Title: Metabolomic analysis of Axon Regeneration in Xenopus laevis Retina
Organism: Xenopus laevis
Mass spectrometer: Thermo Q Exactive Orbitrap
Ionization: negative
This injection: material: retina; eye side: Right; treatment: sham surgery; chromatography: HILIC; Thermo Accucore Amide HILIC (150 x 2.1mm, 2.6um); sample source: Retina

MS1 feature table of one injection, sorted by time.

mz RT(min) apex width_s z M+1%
134.8936 0.05 2.6e5 6 - -
115.9196 0.05 1.3e5 5 - -
135.8937 0.05 2.9e4 3 - -
153.8677 0.05 9.7e3 7 - -
116.9274 0.06 1.2e5 6 - -
189.9205 0.06 4.7e4 3 - -
152.8857 0.08 3.6e4 7 - -
150.8886 0.10 1.1e5 6 - -
160.9175 0.10 6.0e4 7 - -
131.9146 0.10 1.6e4 4 - -
134.8638 0.13 9.0e4 3 - -
193.8150 0.17 2.1e5 4 - -
205.8392 0.17 1.5e5 6 1 2
257.8193 0.17 7.6e4 5 - -
255.8221 0.17 7.4e4 5 - -
178.8797 0.17 6.6e4 3 - -
218.8168 0.17 5.2e4 5 - -
220.8140 0.17 5.1e4 5 - -
209.8334 0.17 5.0e4 6 - -
180.9724 0.17 4.3e4 6 - -
197.8120 0.17 3.0e4 7 - -
259.8164 0.17 2.8e4 5 - -
128.9585 0.17 2.8e4 5 - -
137.0081 0.17 2.0e4 4 - -
441.6814 0.17 1.9e4 4 - -
443.6785 0.17 1.9e4 5 - -
300.9796 0.17 1.9e4 12 - -
195.8054 0.17 1.8e4 4 - -
222.8112 0.17 1.5e4 5 - -
124.9829 0.17 1.3e4 6 - -
185.8649 0.17 1.3e4 4 - -
307.9609 0.17 1.3e4 6 - -
161.8491 0.17 1.2e4 5 - -
109.9983 0.17 1.2e4 4 - -
469.7127 0.17 1.2e4 5 - -
138.0046 0.17 1.2e4 6 - -
221.8743 0.17 1.2e4 5 - -
467.7154 0.17 1.1e4 5 - -
437.6877 0.17 1.0e4 5 - -
163.9074 0.17 1.0e4 9 - -
181.8367 0.17 1.0e4 5 - -
177.8441 0.17 9.7e3 6 - -
203.8439 0.17 9.1e3 7 - -
179.8396 0.17 9.0e3 5 - -
224.8030 0.17 8.9e3 4 - -
196.8524 0.17 8.7e3 5 - -
177.8648 0.17 8.3e3 6 - -
163.8461 0.17 8.2e3 7 - -
252.9163 0.17 8.1e3 7 - -
157.8622 0.17 8.0e3 4 - -
264.9346 0.17 7.7e3 7 - -
273.8273 0.17 7.2e3 4 - -
237.0904 0.17 6.5e3 8 - -
186.0014 0.17 6.5e3 6 - -
259.8778 0.17 5.9e3 6 - -
232.7638 0.19 6.7e3 9 - -
136.8621 0.20 2.8e5 6 - -
222.8296 0.20 1.5e5 10 - -
160.8412 0.20 1.4e5 6 - -
162.8382 0.20 1.3e5 5 - -
221.8002 0.20 9.1e4 27 - -
136.8610 0.20 8.6e4 6 - -
178.8798 0.20 7.8e4 6 - -
159.8686 0.20 6.0e4 5 - -
138.8592 0.20 4.9e4 5 - -
164.8353 0.20 4.5e4 5 - -
226.8237 0.20 4.5e4 9 - -
119.9459 0.20 3.8e4 5 - -
212.8843 0.20 3.8e4 4 - -
180.8780 0.20 3.8e4 8 - -
231.9434 0.20 3.3e4 5 - -
248.9605 0.20 2.7e4 6 - -
190.9279 0.20 2.3e4 5 - -
246.8050 0.20 2.0e4 8 - -
197.8129 0.20 2.0e4 5 - -
213.8828 0.20 2.0e4 5 - -
215.8801 0.20 2.0e4 5 - -
123.9010 0.20 1.5e4 27 - -
141.8671 0.20 1.4e4 4 - -
188.8608 0.20 1.4e4 5 - -
176.8166 0.20 1.3e4 5 - -
142.8957 0.20 1.3e4 14 - -
207.9182 0.20 1.3e4 5 - -
159.8779 0.20 1.3e4 4 - -
227.7936 0.20 1.3e4 5 - -
121.9430 0.20 1.2e4 6 - -
316.9213 0.20 1.1e4 5 - -
163.9849 0.20 1.1e4 10 - -
168.8863 0.20 1.1e4 5 - -
209.9487 0.20 9.7e3 5 - -
215.8682 0.20 9.5e3 7 - -
180.8757 0.20 9.3e3 5 - -
220.8343 0.20 9.2e3 9 - -
316.9480 0.20 8.6e3 6 - -
186.8636 0.20 8.6e3 6 - -
158.8458 0.20 8.4e3 7 - -
346.8720 0.20 8.4e3 26 - -
180.8990 0.20 8.2e3 5 - -
161.8749 0.20 7.7e3 7 - -
125.8980 0.20 7.7e3 7 - -
